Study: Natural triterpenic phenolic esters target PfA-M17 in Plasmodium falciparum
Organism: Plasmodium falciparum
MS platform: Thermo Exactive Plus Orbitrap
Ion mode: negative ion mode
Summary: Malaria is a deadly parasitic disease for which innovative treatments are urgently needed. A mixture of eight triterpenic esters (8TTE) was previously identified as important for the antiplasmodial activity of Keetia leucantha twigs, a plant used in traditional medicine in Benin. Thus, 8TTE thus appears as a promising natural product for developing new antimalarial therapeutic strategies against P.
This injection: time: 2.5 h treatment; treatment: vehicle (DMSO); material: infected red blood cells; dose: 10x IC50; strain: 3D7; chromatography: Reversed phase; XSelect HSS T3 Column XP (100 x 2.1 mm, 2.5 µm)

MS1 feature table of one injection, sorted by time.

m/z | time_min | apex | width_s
308.222 | 19.23 | 4.8e5 | 18
610.513 | 19.23 | 4.8e5 | 3
605.462 | 19.23 | 4.2e5 | 2
337.207 | 19.23 | 4.2e5 | 8
559.466 | 19.23 | 4.2e5 | 3
397.233 | 19.23 | 4.2e5 | 10
324.180 | 19.23 | 4.1e5 | 10
418.243 | 19.23 | 3.9e5 | 4
280.154 | 19.23 | 3.7e5 | 4
428.311 | 19.24 | 2.7e6 | 6
661.452 | 19.24 | 2.2e6 | 4
581.487 | 19.24 | 1.2e6 | 4
661.561 | 19.24 | 1.1e6 | 3
697.535 | 19.24 | 1.0e6 | 4
351.227 | 19.24 | 1.0e6 | 13
331.238 | 19.24 | 6.9e5 | 4
304.167 | 19.24 | 6.4e5 | 4
418.204 | 19.24 | 4.4e5 | 15
291.206 | 19.24 | 4.1e5 | 7
340.231 | 19.24 | 4.1e5 | 6
647.473 | 19.24 | 3.8e5 | 2
386.238 | 19.24 | 3.8e5 | 4
356.243 | 19.25 | 2.4e6 | 15
702.514 | 19.25 | 1.1e6 | 3
401.264 | 19.25 | 8.8e5 | 9
410.289 | 19.25 | 5.2e5 | 6
611.498 | 19.25 | 3.8e5 | 6
539.404 | 19.26 | 3.0e6 | 4
268.227 | 19.26 | 1.5e6 | 5
342.216 | 19.26 | 9.1e5 | 2
663.468 | 19.26 | 7.5e5 | 4
282.197 | 19.26 | 5.2e5 | 4
593.487 | 19.26 | 5.1e5 | 8
429.295 | 19.27 | 3.1e6 | 10
329.196 | 19.27 | 1.7e6 | 6
313.164 | 19.27 | 1.7e6 | 6
567.399 | 19.27 | 1.7e6 | 6
631.477 | 19.27 | 1.3e6 | 4
596.378 | 19.27 | 5.6e5 | 3
424.305 | 19.28 | 3.7e6 | 6
537.389 | 19.28 | 3.5e6 | 4
625.513 | 19.28 | 2.9e6 | 4
358.222 | 19.28 | 2.5e6 | 19
559.373 | 19.28 | 2.4e6 | 4
581.415 | 19.28 | 1.9e6 | 6
593.415 | 19.28 | 1.4e6 | 6
372.237 | 19.28 | 1.2e6 | 9
583.467 | 19.28 | 8.4e5 | 6
368.290 | 19.28 | 8.1e5 | 6
551.441 | 19.28 | 7.4e5 | 4
308.185 | 19.28 | 7.1e5 | 36
343.226 | 19.28 | 6.9e5 | 4
440.300 | 19.28 | 6.0e5 | 6
497.394 | 19.28 | 6.0e5 | 7
322.274 | 19.28 | 5.9e5 | 5
428.300 | 19.28 | 4.4e5 | 6
522.341 | 19.28 | 4.4e5 | 3
582.446 | 19.29 | 3.1e6 | 7
567.472 | 19.29 | 1.8e6 | 6
567.435 | 19.29 | 1.8e6 | 6
442.315 | 19.29 | 1.4e6 | 6
386.253 | 19.29 | 1.3e6 | 8
603.435 | 19.29 | 1.2e6 | 4
496.362 | 19.29 | 1.1e6 | 4
253.167 | 19.29 | 1.0e6 | 4
523.373 | 19.29 | 9.9e5 | 7
456.295 | 19.29 | 7.8e5 | 6
549.389 | 19.29 | 7.3e5 | 6
495.342 | 19.29 | 6.3e5 | 9
535.373 | 19.29 | 4.3e5 | 5
534.389 | 19.29 | 4.1e5 | 5
573.405 | 19.29 | 3.8e5 | 3
512.357 | 19.29 | 3.7e5 | 6
270.206 | 19.30 | 3.6e6 | 6
553.420 | 19.30 | 3.0e6 | 4
269.186 | 19.30 | 2.5e6 | 5
293.186 | 19.30 | 1.3e6 | 13
569.415 | 19.30 | 5.8e5 | 10
438.284 | 19.30 | 4.4e5 | 6
457.399 | 19.30 | 4.1e5 | 15
520.362 | 19.31 | 2.6e6 | 3
583.430 | 19.31 | 2.6e6 | 4
563.404 | 19.31 | 2.0e6 | 6
400.232 | 19.31 | 1.3e6 | 6
666.467 | 19.31 | 1.3e6 | 4
333.217 | 19.31 | 9.9e5 | 5
293.222 | 19.31 | 8.6e5 | 6
258.206 | 19.31 | 6.2e5 | 7
564.389 | 19.31 | 5.6e5 | 3
611.425 | 19.31 | 4.8e5 | 6
581.451 | 19.31 | 4.6e5 | 6
250.144 | 19.31 | 4.5e5 | 11
549.425 | 19.31 | 3.9e5 | 3
579.417 | 19.31 | 3.8e5 | 10
577.431 | 19.32 | 2.3e6 | 4
316.248 | 19.32 | 2.1e6 | 6
342.238 | 19.32 | 1.1e6 | 4
302.232 | 19.32 | 6.9e5 | 7
493.363 | 19.32 | 6.1e5 | 9
607.430 | 19.32 | 4.5e5 | 10
